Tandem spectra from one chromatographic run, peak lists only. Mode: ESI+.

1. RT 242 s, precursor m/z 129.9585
72.9376 ... 20
84.0435 ... 23
86.9444 ... 9
88.9319 ... 100

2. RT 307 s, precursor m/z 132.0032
72.9348 ... 66
88.0103 ... 100
90.8969 ... 21

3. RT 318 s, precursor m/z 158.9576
95.9536 ... 4
96.9323 ... 33
99.9371 ... 100
116.9745 ... 11
117.9299 ... 6

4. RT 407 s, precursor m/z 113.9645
69.0655 ... 28
72.9382 ... 100
86.0215 ... 30

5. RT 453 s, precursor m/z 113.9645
57.0680 ... 31
67.0522 ... 100
72.9416 ... 25
79.6404 ... 4

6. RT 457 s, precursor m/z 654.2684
183.1139 ... 31
199.0500 ... 100
214.0733 ... 14
222.0645 ... 36
294.0908 ... 46
295.0658 ... 31
311.0654 ... 31
320.0879 ... 30
342.1551 ... 15
351.1726 ... 27
380.1653 ... 24
388.3099 ... 10
411.2615 ... 9
435.1560 ... 16
507.2424 ... 28
517.6750 ... 24
608.2582 ... 83
654.2719 ... 54

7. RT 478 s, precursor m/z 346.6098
228.0549 ... 100
230.0511 ... 53

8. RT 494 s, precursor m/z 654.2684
141.9952 ... 37
153.9510 ... 75
166.0308 ... 68
166.0821 ... 36
167.1190 ... 38
208.0808 ... 61
212.0326 ... 70
222.0574 ... 83
223.0514 ... 100
224.0330 ... 41
227.0142 ... 82
237.0354 ... 42
277.0632 ... 47
311.0655 ... 38
320.0543 ... 53
502.1664 ... 47
591.2319 ... 36
654.2668 ... 60

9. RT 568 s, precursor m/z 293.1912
143.0968 ... 100
213.0810 ... 14
260.0417 ... 10
261.0427 ... 32
262.1432 ... 3
277.0544 ... 8
278.0414 ... 12

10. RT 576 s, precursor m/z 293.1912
69.0724 ... 86
85.0651 ... 73
151.0526 ... 58
202.1072 ... 34
213.0767 ... 82
214.0922 ... 24
260.0411 ... 40
261.0507 ... 77
261.2534 ... 46
278.0511 ... 100
279.7224 ... 29

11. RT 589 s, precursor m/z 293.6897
57.0705 ... 51
183.0517 ... 40
186.0731 ... 10
202.0899 ... 58
218.0230 ... 4
243.1590 ... 30
261.0466 ... 100
262.0557 ... 6

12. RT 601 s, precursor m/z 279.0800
186.1988 ... 5
217.0271 ... 10
237.1272 ... 28
261.0655 ... 100

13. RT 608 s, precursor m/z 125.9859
84.9602 ... 100
85.0006 ... 12
85.0288 ... 86

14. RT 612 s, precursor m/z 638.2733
236.0060 ... 17
238.0616 ... 100
241.0540 ... 46
278.0714 ... 25
304.1185 ... 24
407.1425 ... 35
436.1637 ... 26
447.1229 ... 40
449.1419 ... 8
449.5132 ... 5
638.2689 ... 74

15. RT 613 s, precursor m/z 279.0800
129.0569 ... 19
149.0195 ... 9
149.0475 ... 4
218.0478 ... 47
261.0732 ... 100

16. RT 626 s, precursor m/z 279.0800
123.0856 ... 21
149.0206 ... 12
185.0741 ... 12
260.2528 ... 3
260.9384 ... 13
261.0645 ... 100

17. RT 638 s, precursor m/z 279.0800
78.0351 ... 30
104.0509 ... 10
185.0741 ... 25
201.0395 ... 12
217.0318 ... 10
218.0530 ... 10
233.0795 ... 33
246.0345 ... 17
261.0698 ... 100
261.9298 ... 4
262.0511 ... 5

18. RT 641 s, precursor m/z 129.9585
55.9362 ... 5
88.9310 ... 100

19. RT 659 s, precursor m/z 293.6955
81.0720 ... 39
102.0852 ... 12
123.1121 ... 59
128.1061 ... 100
128.1523 ... 7
202.1009 ... 29
213.0880 ... 33
261.0457 ... 11

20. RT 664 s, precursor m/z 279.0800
149.0182 ... 10
184.0593 ... 18
185.0798 ... 8
199.0705 ... 9
218.0492 ... 19
231.0623 ... 11
248.1477 ... 3
261.0725 ... 100
264.0525 ... 35

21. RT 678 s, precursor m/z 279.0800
54.2232 ... 4
218.0543 ... 34
246.0454 ... 90
261.0770 ... 100
261.4336 ... 6
262.3503 ... 14

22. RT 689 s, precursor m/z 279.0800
149.0245 ... 3
171.0474 ... 13
185.0656 ... 2
213.0670 ... 12
214.1448 ... 6
218.0320 ... 3
246.0401 ... 13
261.0723 ... 100

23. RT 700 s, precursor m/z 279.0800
107.0853 ... 45
156.0508 ... 4
185.0728 ... 6
217.0394 ... 8
218.0559 ... 39
231.0526 ... 6
246.0487 ... 39
261.0718 ... 100
263.2303 ... 10
264.0654 ... 4

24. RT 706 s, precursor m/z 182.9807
81.0713 ... 16
93.9680 ... 46
97.9411 ... 17
97.9700 ... 100
100.9309 ... 30
127.0141 ... 16

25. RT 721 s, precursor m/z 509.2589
72.0800 ... 13
120.0803 ... 100
130.0856 ... 10
249.1590 ... 14
296.1931 ... 3

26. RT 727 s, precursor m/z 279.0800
149.0185 ... 14
156.0695 ... 5
171.0596 ... 19
218.0506 ... 61
218.9504 ... 6
233.0710 ... 39
245.0317 ... 51
246.0282 ... 7
246.8292 ... 7
261.0658 ... 100
261.1288 ... 8
262.0157 ... 11
262.0699 ... 13

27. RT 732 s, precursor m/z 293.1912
102.0922 ... 100
145.0422 ... 5

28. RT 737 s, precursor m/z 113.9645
72.9375 ... 100
73.6673 ... 7
85.0619 ... 4

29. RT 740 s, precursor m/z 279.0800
185.0675 ... 25
217.0357 ... 11
218.0582 ... 12
261.0628 ... 100
261.9391 ... 3

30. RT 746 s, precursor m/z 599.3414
84.0780 ... 24
100.0785 ... 4
154.0848 ... 10
154.1366 ... 3
181.0985 ... 100
201.1289 ... 3
204.0909 ... 7
216.1144 ... 31
283.1210 ... 10
286.0969 ... 24
347.0475 ... 10

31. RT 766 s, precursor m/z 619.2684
162.0119 ... 22
293.0404 ... 3
293.0891 ... 5
321.1277 ... 100
321.7999 ... 7
333.1856 ... 3
376.1721 ... 8
512.3083 ... 16
515.2289 ... 6

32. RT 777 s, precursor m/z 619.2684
167.1183 ... 3
177.0340 ... 22
208.0018 ... 11
246.1500 ... 11
265.0729 ... 21
321.1250 ... 100
323.3372 ... 4
363.1214 ... 29
573.2401 ... 3

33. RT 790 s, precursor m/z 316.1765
83.0525 ... 100
91.0521 ... 26
111.0408 ... 33
123.1159 ... 13
135.0772 ... 58

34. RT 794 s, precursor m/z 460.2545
102.0913 ... 100
123.1119 ... 12
128.1019 ... 8
145.0503 ... 13
159.0607 ... 5
201.7635 ... 2
335.9783 ... 5

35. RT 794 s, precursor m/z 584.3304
84.0781 ... 82
85.0608 ... 39
100.0381 ... 43
121.0870 ... 52
121.1169 ... 10
128.0303 ... 29
138.0999 ... 17
165.1017 ... 97
166.0907 ... 42
168.0975 ... 12
183.1142 ... 29
184.0947 ... 100
185.1709 ... 6
194.0073 ... 16
201.1235 ... 28
202.1043 ... 46
283.1289 ... 64
301.7915 ... 10

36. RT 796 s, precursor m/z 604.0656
168.0957 ... 13
242.9700 ... 49
253.0050 ... 8
263.9925 ... 27
270.9570 ... 10
271.9708 ... 15
300.9951 ... 24
301.9728 ... 8
314.0039 ... 44
314.9728 ... 10
326.0509 ... 10
329.9910 ... 30
342.0008 ... 100
342.2766 ... 13
347.9861 ... 32
423.0581 ... 22
504.0287 ... 16
547.0519 ... 38

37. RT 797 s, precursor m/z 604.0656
212.0751 ... 17
224.9989 ... 22
267.9879 ... 27
270.9626 ... 15
273.9827 ... 13
304.9438 ... 33
313.0124 ... 18
313.9761 ... 100
316.9958 ... 9
327.1120 ... 15
342.0009 ... 85
380.0285 ... 24
497.1610 ... 16
499.0396 ... 19
503.0115 ... 19
516.9990 ... 12
530.9971 ... 21
546.0439 ... 14

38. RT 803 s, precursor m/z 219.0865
57.0315 ... 6
81.0321 ... 100
132.9873 ... 5
177.9753 ... 22

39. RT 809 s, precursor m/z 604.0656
214.9398 ... 12
251.0683 ... 6
258.1044 ... 8
266.0073 ... 9
270.9662 ... 7
271.9747 ... 7
286.9938 ... 14
289.0180 ... 9
299.9381 ... 13
314.0048 ... 100
317.0012 ... 16
341.9951 ... 55
457.0279 ... 15
470.0699 ... 10
471.0443 ... 7
475.0352 ... 9
503.0281 ... 14
531.0419 ... 11

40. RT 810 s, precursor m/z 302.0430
146.0462 ... 43
199.0813 ... 20
210.0641 ... 36
212.0847 ... 24
215.0496 ... 16
218.1440 ... 21
228.0757 ... 27
241.9971 ... 28
243.0520 ... 27
244.0499 ... 39
258.0717 ... 35
266.9721 ... 33
267.9922 ... 24
268.9783 ... 100
269.9713 ... 27
271.0239 ... 27
283.9864 ... 40
296.9756 ... 20

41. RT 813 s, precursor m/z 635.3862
87.0392 ... 25
89.0577 ... 100
360.0904 ... 39
360.1534 ... 12
434.8033 ... 6
506.8493 ... 10

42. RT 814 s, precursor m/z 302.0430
81.0666 ... 49
85.0822 ... 49
100.0704 ... 33
128.0287 ... 56
155.0517 ... 46
156.0287 ... 68
170.0814 ... 34
199.0826 ... 97
210.0860 ... 37
228.0769 ... 72
241.9606 ... 51
242.9792 ... 56
243.0433 ... 72
258.0734 ... 66
266.9719 ... 42
286.0199 ... 68
287.0317 ... 40
294.9711 ... 100

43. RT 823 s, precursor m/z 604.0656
195.9507 ... 21
210.9809 ... 9
271.9976 ... 21
272.9832 ... 10
280.9632 ... 10
286.9868 ... 8
296.9687 ... 15
309.9785 ... 7
314.0006 ... 100
317.0113 ... 10
330.0021 ... 22
341.9975 ... 40
469.0138 ... 7
497.0463 ... 10
499.0638 ... 17
503.0372 ... 33
517.0286 ... 13
547.0665 ... 24

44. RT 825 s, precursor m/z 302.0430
182.0697 ... 58
187.0299 ... 44
198.0660 ... 46
210.0539 ... 35
229.0496 ... 52
233.0766 ... 53
238.0028 ... 41
243.0472 ... 100
244.0655 ... 47
258.0711 ... 70
264.8328 ... 31
266.9650 ... 33
268.9650 ... 59
273.1168 ... 29
276.0926 ... 40
282.0041 ... 51
294.9738 ... 59
298.9524 ... 59

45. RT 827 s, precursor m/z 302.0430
157.0706 ... 53
213.0395 ... 21
214.0597 ... 24
228.0301 ... 39
228.0740 ... 90
239.0177 ... 27
241.9586 ... 24
242.9614 ... 30
243.0590 ... 36
244.0592 ... 23
244.9922 ... 25
255.0143 ... 65
255.9670 ... 25
257.0170 ... 22
258.0721 ... 100
261.0806 ... 51
267.9653 ... 23
294.9683 ... 22

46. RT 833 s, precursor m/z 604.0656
228.0030 ... 11
258.0723 ... 15
271.9653 ... 23
282.0079 ... 38
286.9926 ... 10
296.9712 ... 14
301.9857 ... 25
304.9409 ... 14
314.0000 ... 99
316.0118 ... 16
317.0027 ... 15
329.9938 ... 22
342.0009 ... 100
471.0515 ... 13
489.0265 ... 12
503.0207 ... 16
517.0484 ... 19
547.0513 ... 22

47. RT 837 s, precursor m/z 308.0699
155.0580 ... 32
160.0628 ... 27
186.0283 ... 18
187.0244 ... 7
201.1129 ... 64
209.0540 ... 5
211.0640 ... 6
216.0382 ... 9
216.7970 ... 6
235.0439 ... 10
241.9654 ... 37
247.0435 ... 7
251.9798 ... 11
254.1790 ... 20
273.9970 ... 28
275.0408 ... 100
275.9378 ... 21
308.0668 ... 11

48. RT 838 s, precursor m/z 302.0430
185.0758 ... 31
210.0661 ... 45
216.0483 ... 39
228.0753 ... 68
239.0208 ... 32
242.0334 ... 31
243.0501 ... 80
244.0633 ... 36
249.0481 ... 60
257.0094 ... 37
258.0743 ... 100
261.0444 ... 34
266.0218 ... 37
268.9861 ... 32
269.9462 ... 29
286.0262 ... 43
294.9675 ... 49
296.9515 ... 40

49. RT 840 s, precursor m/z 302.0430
215.8481 ... 15
218.0191 ... 19
228.0886 ... 24
231.0659 ... 21
233.0340 ... 15
234.0263 ... 15
235.0292 ... 14
244.0453 ... 35
258.0680 ... 100
259.0626 ... 12
263.0616 ... 18
269.0187 ... 14
269.9546 ... 10
271.0077 ... 10
286.0277 ... 26
294.9676 ... 23
296.9716 ... 22
297.0934 ... 10

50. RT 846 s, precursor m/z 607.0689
224.9959 ... 23
242.9654 ... 20
252.9883 ... 37
269.9830 ... 25
285.9715 ... 22
287.9520 ... 30
297.9706 ... 49
300.9793 ... 25
302.9676 ... 31
313.9942 ... 49
314.9993 ... 40
315.9944 ... 29
318.9971 ... 17
330.0017 ... 47
330.9991 ... 100
342.9978 ... 20
522.0726 ... 20
530.0481 ... 19

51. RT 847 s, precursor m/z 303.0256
187.0315 ... 28
199.0882 ... 27
214.0443 ... 46
214.9472 ... 29
227.0230 ... 27
231.0578 ... 48
236.0291 ... 42
241.0150 ... 27
242.0346 ... 100
243.0494 ... 56
244.0550 ... 65
256.0339 ... 35
258.0592 ... 68
268.9728 ... 52
271.0143 ... 43
287.0317 ... 69
296.9680 ... 90
298.9798 ... 35

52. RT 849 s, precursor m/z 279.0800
63.0073 ... 7
148.0688 ... 14
149.0234 ... 24
155.0640 ... 22
199.0637 ... 10
202.0433 ... 16
211.0650 ... 14
217.0447 ... 11
228.0116 ... 17
233.0613 ... 28
234.0609 ... 9
245.0420 ... 15
246.0539 ... 47
247.0397 ... 68
258.0067 ... 39
258.1628 ... 8
260.0619 ... 9
261.0689 ... 100

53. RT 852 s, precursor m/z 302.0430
185.0714 ... 27
192.0015 ... 28
205.0301 ... 21
210.0633 ... 22
212.0850 ... 30
216.0344 ... 23
217.0454 ... 20
231.0696 ... 20
243.0476 ... 24
244.0518 ... 63
255.0232 ... 22
258.0686 ... 100
259.0653 ... 25
263.9798 ... 42
264.0161 ... 27
269.9461 ... 22
284.9695 ... 20
294.9666 ... 40

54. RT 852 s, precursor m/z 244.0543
133.9726 ... 10
148.0246 ... 7
199.0002 ... 13
215.9905 ... 12
229.0291 ... 3
242.0440 ... 24
244.0517 ... 100

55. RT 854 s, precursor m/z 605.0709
263.9946 ... 18
266.0034 ... 28
268.9781 ... 43
271.9618 ... 24
286.9906 ... 17
296.9669 ... 65
297.9841 ... 47
300.9673 ... 36
311.9823 ... 23
313.9984 ... 64
317.0056 ... 32
330.0020 ... 90
342.0020 ... 100
342.9992 ... 27
468.0269 ... 18
504.0399 ... 19
544.0643 ... 20
548.0532 ... 20

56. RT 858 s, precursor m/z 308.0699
110.0607 ... 36
147.0611 ... 18
155.0555 ... 42
160.0577 ... 20
185.0759 ... 31
187.0237 ... 20
187.0885 ... 21
215.0972 ... 36
216.0321 ... 45
228.0738 ... 26
231.0535 ... 15
275.0422 ... 100
276.0499 ... 18
295.9562 ... 18
308.0676 ... 19

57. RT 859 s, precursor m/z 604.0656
235.9863 ... 10
241.0042 ... 9
271.9643 ... 24
283.9888 ... 10
296.9706 ... 17
300.9523 ... 8
311.9763 ... 18
313.9970 ... 100
317.0084 ... 25
330.0048 ... 12
342.0000 ... 87
408.0718 ... 10
499.0564 ... 11
503.0266 ... 17
512.0442 ... 8
517.0118 ... 15
518.0491 ... 18
547.0635 ... 34

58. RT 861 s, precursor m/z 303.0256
156.0682 ... 23
170.0810 ... 30
182.0706 ... 24
210.0755 ... 24
212.0813 ... 59
217.0441 ... 35
225.9908 ... 24
241.0226 ... 24
243.0610 ... 56
244.0522 ... 84
250.0319 ... 33
251.0119 ... 29
253.0030 ... 27
258.0698 ... 100
263.0172 ... 46
281.9940 ... 28
287.0268 ... 40
296.9682 ... 43

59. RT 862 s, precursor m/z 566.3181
65.0333 ... 3
67.0528 ... 7
69.0686 ... 13
73.0312 ... 6
84.0789 ... 4
122.0909 ... 3
138.0888 ... 27
165.1048 ... 61
166.0828 ... 100
167.2124 ... 12
169.9051 ... 4
184.0983 ... 11
201.1291 ... 15
283.1288 ... 40

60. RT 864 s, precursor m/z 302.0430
102.0913 ... 33
176.0489 ... 34
182.0632 ... 38
215.0634 ... 33
224.9902 ... 40
226.0149 ... 96
228.0752 ... 100
243.9969 ... 56
244.0528 ... 45
248.0318 ... 52
253.9694 ... 33
258.0676 ... 92
265.0258 ... 44
285.0255 ... 35
286.0222 ... 34
294.9682 ... 94
296.9762 ... 78
297.9795 ... 36

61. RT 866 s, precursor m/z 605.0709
158.9784 ... 18
269.9687 ... 12
270.9543 ... 12
288.9766 ... 15
296.9626 ... 46
301.9653 ... 18
302.9854 ... 12
313.9992 ... 33
314.9677 ... 20
329.9985 ... 100
342.0040 ... 53
343.0012 ... 15
458.0349 ... 14
471.0539 ... 12
503.0262 ... 17
504.0130 ... 14
517.0205 ... 14
548.0585 ... 16

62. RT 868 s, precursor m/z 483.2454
84.0793 ... 33
100.0445 ... 40
101.0234 ... 11
102.0900 ... 3
112.9440 ... 9
137.0990 ... 10
165.0966 ... 45
170.8364 ... 5
184.0969 ... 100
281.0980 ... 10
283.1320 ... 29

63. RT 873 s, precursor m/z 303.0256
210.0656 ... 31
212.0785 ... 20
213.0477 ... 26
216.0358 ... 31
228.0330 ... 29
228.0736 ... 43
234.0314 ... 30
242.0114 ... 20
243.0508 ... 22
244.0539 ... 91
258.0707 ... 100
265.0302 ... 31
268.9710 ... 24
269.9540 ... 43
284.9794 ... 22
286.0347 ... 22
287.0202 ... 25
296.9675 ... 66

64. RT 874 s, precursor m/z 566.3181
69.0668 ... 17
100.0388 ... 13
138.0908 ... 8
154.0826 ... 4
165.0960 ... 2
166.0833 ... 100
166.9456 ... 2
179.0694 ... 8
183.1131 ... 16
184.0976 ... 5
201.1178 ... 16
283.1182 ... 13

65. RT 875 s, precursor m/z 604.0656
258.0758 ... 12
271.9619 ... 26
281.9889 ... 12
296.9560 ... 8
312.9821 ... 7
313.9959 ... 100
315.9926 ... 11
317.0013 ... 23
327.9838 ... 9
330.0084 ... 11
341.9994 ... 39
342.9813 ... 7
453.9899 ... 8
469.0187 ... 7
471.0422 ... 13
499.0402 ... 11
503.0317 ... 15
547.0630 ... 12

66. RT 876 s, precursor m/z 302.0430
198.0588 ... 29
201.0508 ... 16
212.0744 ... 18
214.0163 ... 24
226.0415 ... 21
242.0327 ... 51
242.9564 ... 18
243.0635 ... 36
244.0590 ... 62
251.0141 ... 55
253.9835 ... 28
255.9527 ... 24
258.0776 ... 100
267.9650 ... 30
278.0177 ... 20
286.0350 ... 20
294.9669 ... 46
296.9634 ... 42

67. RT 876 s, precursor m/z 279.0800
123.1194 ... 8
157.0851 ... 7
171.1202 ... 21
172.0606 ... 17
182.0715 ... 10
184.0571 ... 9
198.0741 ... 14
218.0475 ... 10
229.0166 ... 7
233.0621 ... 11
243.0490 ... 17
246.0446 ... 23
247.0576 ... 12
247.9490 ... 4
261.0677 ... 100
263.0184 ... 5
263.0734 ... 5
279.0803 ... 70

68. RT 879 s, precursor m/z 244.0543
88.0957 ... 3
147.0416 ... 7
200.0294 ... 10
200.1922 ... 4
201.0424 ... 3
214.0146 ... 16
229.0284 ... 32
242.1355 ... 3
244.0550 ... 100

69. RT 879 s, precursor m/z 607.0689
266.0094 ... 42
269.9648 ... 73
296.9604 ... 47
297.9603 ... 92
298.9550 ... 49
301.9701 ... 44
315.0302 ... 38
316.0017 ... 41
317.0090 ... 86
329.9954 ... 100
332.0011 ... 71
344.0110 ... 68
458.0318 ... 57
505.0117 ... 65
532.0491 ... 50
535.0459 ... 42
550.0139 ... 40
562.0280 ... 60

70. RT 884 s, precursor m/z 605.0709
102.0330 ... 21
243.0470 ... 21
251.9988 ... 18
271.9627 ... 19
281.9885 ... 20
285.9940 ... 20
296.9649 ... 30
300.0059 ... 24
314.0020 ... 100
314.9855 ... 75
327.9736 ... 17
329.9952 ... 73
342.0001 ... 49
343.0014 ... 16
441.0516 ... 16
500.9788 ... 23
504.0388 ... 24
531.0386 ... 16

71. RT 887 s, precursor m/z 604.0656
271.9648 ... 12
287.0136 ... 13
288.9497 ... 24
296.9547 ... 14
299.9682 ... 11
313.9958 ... 100
314.9832 ... 19
316.0038 ... 17
316.9998 ... 20
330.0018 ... 28
341.9999 ... 88
438.0717 ... 11
485.0381 ... 14
503.0262 ... 30
517.0267 ... 16
531.0219 ... 24
532.0228 ... 11
547.0508 ... 19

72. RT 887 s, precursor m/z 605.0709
268.9712 ... 41
271.9654 ... 21
271.9977 ... 20
285.9884 ... 46
296.9700 ... 72
297.9575 ... 27
298.9899 ... 27
299.9788 ... 18
313.9903 ... 100
314.9987 ... 43
316.9986 ... 20
329.9992 ... 90
331.0101 ... 18
341.9947 ... 96
342.9962 ... 29
503.0310 ... 29
504.0134 ... 32
518.0110 ... 28

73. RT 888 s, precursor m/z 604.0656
255.9852 ... 10
267.9905 ... 25
268.9603 ... 12
271.9746 ... 19
299.9427 ... 11
313.9989 ... 100
314.0945 ... 9
316.9930 ... 39
329.9923 ... 11
342.0020 ... 93
457.0259 ... 12
478.0593 ... 8
483.0131 ... 12
503.0323 ... 36
517.0009 ... 8
517.1398 ... 9
531.0583 ... 9
547.0673 ... 11

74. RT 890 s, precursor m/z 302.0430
147.0031 ... 33
203.1072 ... 37
215.0493 ... 56
227.0415 ... 35
228.0754 ... 56
231.0587 ... 57
234.0233 ... 68
241.0107 ... 44
243.0501 ... 56
244.0535 ... 100
258.0658 ... 71
263.9801 ... 40
270.9666 ... 48
277.0235 ... 60
279.9935 ... 43
286.0161 ... 41
295.9663 ... 36
297.9721 ... 36

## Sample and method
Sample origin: Nocardia sp.
Instrument: 6530A Q-TOF LC/MS
Sample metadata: latitude and longitude as deposited: 26.59 N, 102.03 W; strain: CC227C
Study: Mexican Actinobacterial Isolates
